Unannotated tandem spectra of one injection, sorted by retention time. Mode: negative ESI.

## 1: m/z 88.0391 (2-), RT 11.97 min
55.275;6%, 62.679;5%, 64.343;6%, 68.222;5%, 70.608;5%, 88.039;100%, 90.001;6%, 91.104;5%, 92.142;6%, 99.447;6%, 106.023;5%, 108.736;5%

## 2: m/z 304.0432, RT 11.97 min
78.958;56%, 171.005;100%

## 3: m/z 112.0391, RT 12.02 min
68.049;100%

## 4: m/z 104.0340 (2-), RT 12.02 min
62.676;5%, 72.008;61%, 74.023;100%, 104.034;34%, 112.760;5%, 115.444;6%

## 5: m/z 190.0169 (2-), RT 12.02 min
68.049;19%, 112.039;100%

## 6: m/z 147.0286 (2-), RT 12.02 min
52.357;49%, 59.013;100%, 60.303;45%, 65.746;46%, 67.732;56%, 82.735;45%, 85.028;60%, 87.007;62%, 103.789;44%, 110.232;51%, 129.018;89%, 164.889;49%

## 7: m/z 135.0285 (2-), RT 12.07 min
54.871;5%, 57.179;5%, 59.013;11%, 72.992;14%, 75.008;100%, 75.368;5%, 81.745;6%, 85.884;6%, 89.023;6%, 135.029;41%

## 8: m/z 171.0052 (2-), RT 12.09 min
78.958;100%, 96.968;5%, 171.006;16%

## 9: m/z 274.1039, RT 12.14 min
84.044;5%, 127.050;19%, 128.034;100%, 145.061;86%, 194.093;9%, 210.984;22%, 211.010;9%, 212.102;5%, 238.083;29%, 256.094;27%, 274.104;29%

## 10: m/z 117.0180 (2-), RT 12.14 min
73.028;100%, 99.007;5%, 117.018;14%

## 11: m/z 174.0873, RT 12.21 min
88.039;8%, 131.081;100%

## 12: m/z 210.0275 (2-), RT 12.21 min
78.958;100%, 96.968;5%

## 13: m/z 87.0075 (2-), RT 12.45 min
54.024;15%, 55.930;15%, 61.003;19%, 65.930;18%, 87.008;100%, 93.808;17%

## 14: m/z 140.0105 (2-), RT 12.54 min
78.958;100%

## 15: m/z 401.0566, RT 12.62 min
57.033;14%, 78.958;8%, 78.964;7%, 85.028;7%, 87.007;42%, 111.008;7%, 115.087;7%, 129.018;29%, 133.887;9%, 140.153;7%, 147.029;37%, 169.887;8%, 191.019;100%, 207.840;9%, 209.029;50%, 212.203;97%, 212.228;23%, 384.288;7%

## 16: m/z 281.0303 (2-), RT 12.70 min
78.958;90%, 140.011;100%, 213.862;11%

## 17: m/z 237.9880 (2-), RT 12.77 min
78.958;100%, 96.968;83%, 140.011;62%, 176.935;4%, 213.418;6%

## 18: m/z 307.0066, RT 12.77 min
57.033;9%, 87.008;38%, 107.879;8%, 129.018;26%, 147.029;33%, 151.102;8%, 186.993;10%, 191.019;100%, 209.029;39%, 279.334;8%

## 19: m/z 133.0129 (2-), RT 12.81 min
71.013;60%, 72.992;14%, 89.023;10%, 115.002;100%, 133.013;30%

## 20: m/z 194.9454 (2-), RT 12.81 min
78.958;65%, 96.968;100%, 158.924;4%, 176.935;13%

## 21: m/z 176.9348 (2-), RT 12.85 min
78.958;100%, 158.924;22%, 176.935;26%

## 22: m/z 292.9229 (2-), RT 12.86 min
78.958;77%, 96.968;100%, 176.935;61%, 194.946;87%, 213.631;18%

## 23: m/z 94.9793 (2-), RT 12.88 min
76.969;100%, 94.979;29%

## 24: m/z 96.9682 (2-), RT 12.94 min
78.958;100%, 96.968;11%

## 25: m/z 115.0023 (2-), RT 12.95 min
52.741;10%, 56.262;10%, 63.119;9%, 71.012;100%, 83.421;12%, 88.383;10%, 115.002;9%

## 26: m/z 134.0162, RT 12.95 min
71.013;17%, 72.016;50%, 73.995;11%, 116.006;100%, 134.016;41%

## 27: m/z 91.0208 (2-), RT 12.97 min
59.966;15%, 74.989;100%, 75.961;5%, 91.021;9%, 93.000;48%

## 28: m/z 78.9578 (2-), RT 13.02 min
62.963;1%, 78.958;100%

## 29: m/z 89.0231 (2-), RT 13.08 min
50.938;10%, 56.567;12%, 73.291;10%, 89.023;100%

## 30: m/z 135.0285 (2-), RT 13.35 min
59.013;12%, 71.013;5%, 72.992;15%, 75.007;100%, 89.023;12%, 135.029;35%

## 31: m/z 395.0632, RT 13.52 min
187.041;6%, 205.052;13%, 212.264;23%, 323.079;100%, 395.063;57%

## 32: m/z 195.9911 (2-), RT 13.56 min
79.956;59%, 80.964;4%, 106.980;12%, 124.006;100%, 152.001;58%, 216.134;8%, 216.159;4%

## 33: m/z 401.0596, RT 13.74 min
58.029;11%, 96.008;49%, 96.959;66%, 102.055;5%, 128.034;63%, 146.044;10%, 155.045;5%, 182.045;15%, 212.189;5%, 212.214;29%, 226.035;8%, 285.072;88%, 303.083;100%

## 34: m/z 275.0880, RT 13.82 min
102.055;22%, 128.034;100%, 146.045;91%, 195.076;8%, 213.790;19%, 239.067;16%, 257.076;14%, 275.088;42%

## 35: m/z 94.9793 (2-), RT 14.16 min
76.969;100%, 94.979;26%

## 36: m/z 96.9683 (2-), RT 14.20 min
78.958;100%, 96.968;11%

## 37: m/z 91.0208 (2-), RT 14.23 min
59.966;10%, 74.989;100%, 75.961;4%, 91.021;7%, 93.000;53%

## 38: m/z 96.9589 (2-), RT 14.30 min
78.958;100%, 79.956;6%, 96.959;45%

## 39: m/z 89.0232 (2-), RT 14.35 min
60.027;15%, 60.992;21%, 65.196;14%, 66.443;13%, 69.916;14%, 73.154;14%, 89.023;100%, 104.837;15%

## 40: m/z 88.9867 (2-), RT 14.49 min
53.576;23%, 60.485;24%, 60.992;100%, 69.904;25%, 70.745;24%, 72.515;23%, 75.885;23%, 99.219;23%, 101.345;23%

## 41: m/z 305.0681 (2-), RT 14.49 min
58.029;7%, 74.023;29%, 86.024;8%, 99.055;8%, 128.034;83%, 135.056;6%, 143.045;100%, 146.045;10%, 160.006;13%, 166.098;6%, 169.062;8%, 179.046;32%, 182.091;6%, 185.057;8%, 197.057;8%, 210.088;29%, 213.412;13%, 213.438;40%, 254.078;44%, 272.088;100%, 305.069;20%, 338.049;7%

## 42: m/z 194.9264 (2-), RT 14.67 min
96.959;100%

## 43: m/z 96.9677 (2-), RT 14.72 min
78.958;65%, 79.956;100%

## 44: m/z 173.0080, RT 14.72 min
85.028;100%, 111.008;13%, 129.018;28%

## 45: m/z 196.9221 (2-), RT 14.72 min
96.959;100%, 98.955;82%, 98.963;13%, 216.114;8%

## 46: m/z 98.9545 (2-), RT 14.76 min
54.544;1%, 61.977;1%, 65.380;1%, 66.199;1%, 80.091;1%, 81.952;12%, 81.960;2%, 98.955;100%, 100.563;1%, 109.626;1%, 109.829;1%

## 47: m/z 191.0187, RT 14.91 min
57.033;5%, 85.028;18%, 87.007;34%, 111.007;100%, 129.018;6%, 191.019;18%

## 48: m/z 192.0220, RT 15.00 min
85.028;8%, 86.032;14%, 87.007;17%, 88.011;21%, 111.008;21%, 112.011;100%, 130.022;8%, 192.022;22%

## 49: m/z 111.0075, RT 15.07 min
58.867;22%, 67.018;49%, 68.503;27%, 68.613;25%, 70.744;24%, 77.119;22%, 88.686;23%, 99.044;23%, 111.008;100%

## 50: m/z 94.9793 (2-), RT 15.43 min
76.969;100%, 94.979;26%

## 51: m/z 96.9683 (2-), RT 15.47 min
78.958;100%, 79.956;7%, 96.968;11%

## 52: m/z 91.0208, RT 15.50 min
59.966;13%, 74.990;100%, 75.961;6%, 91.021;9%

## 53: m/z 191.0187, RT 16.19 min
57.033;6%, 85.028;18%, 87.008;31%, 111.007;100%, 129.018;7%, 191.019;17%

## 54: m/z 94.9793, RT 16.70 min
76.969;100%, 94.979;25%

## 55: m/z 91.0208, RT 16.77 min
59.966;14%, 74.990;100%, 91.021;9%

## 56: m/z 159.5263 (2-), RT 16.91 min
59.013;100%, 61.597;12%, 86.024;80%, 102.055;21%, 111.008;37%, 128.034;16%, 128.071;18%, 140.585;14%, 146.046;23%, 157.133;15%, 172.061;62%, 186.996;19%, 216.049;19%, 217.891;57%, 247.926;12%, 313.088;16%

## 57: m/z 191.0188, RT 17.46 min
57.033;5%, 85.028;21%, 87.007;32%, 111.008;100%, 129.018;8%, 191.019;19%

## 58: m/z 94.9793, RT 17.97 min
76.969;100%, 94.979;26%

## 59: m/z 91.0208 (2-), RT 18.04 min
59.966;15%, 74.989;100%, 75.961;4%, 91.021;9%, 93.000;46%

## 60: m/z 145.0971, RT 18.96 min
50.879;3%, 51.308;3%, 52.169;3%, 56.284;3%, 63.186;3%, 74.304;3%, 76.584;3%, 115.440;3%, 145.097;100%

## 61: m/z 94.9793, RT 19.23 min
76.969;100%, 94.979;29%

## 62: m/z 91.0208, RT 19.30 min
59.966;15%, 74.990;100%, 75.961;4%, 91.021;10%

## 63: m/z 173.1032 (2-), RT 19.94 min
131.081;100%, 156.077;5%, 173.104;10%

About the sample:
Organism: Mus musculus
Acquired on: Thermo Q Exactive HF hybrid Orbitrap
Preparation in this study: Retinas (six pooled per replicate) bead-homogenized, extracted with 80% methanol, dried, reconstituted in water; HILIC (SeQuant ZIC-pHILIC) LC-MS/MS on Q Exactive HF Orbitrap.
Sample: treatment: streptozotocin 50 mg/kg/day i.p. P1-P9; extract: 80% methanol; material: Retina; strain: C57BL/6J; time: postnatal day 10; method: HILIC; SeQuant ZIC-pHILIC (150 x 2.1mm, 5um); health: hyperglycemia-associated retinopathy (phase I ROP model)
Title: Postnatal hyperglycemia alters amino acid profile in retinas
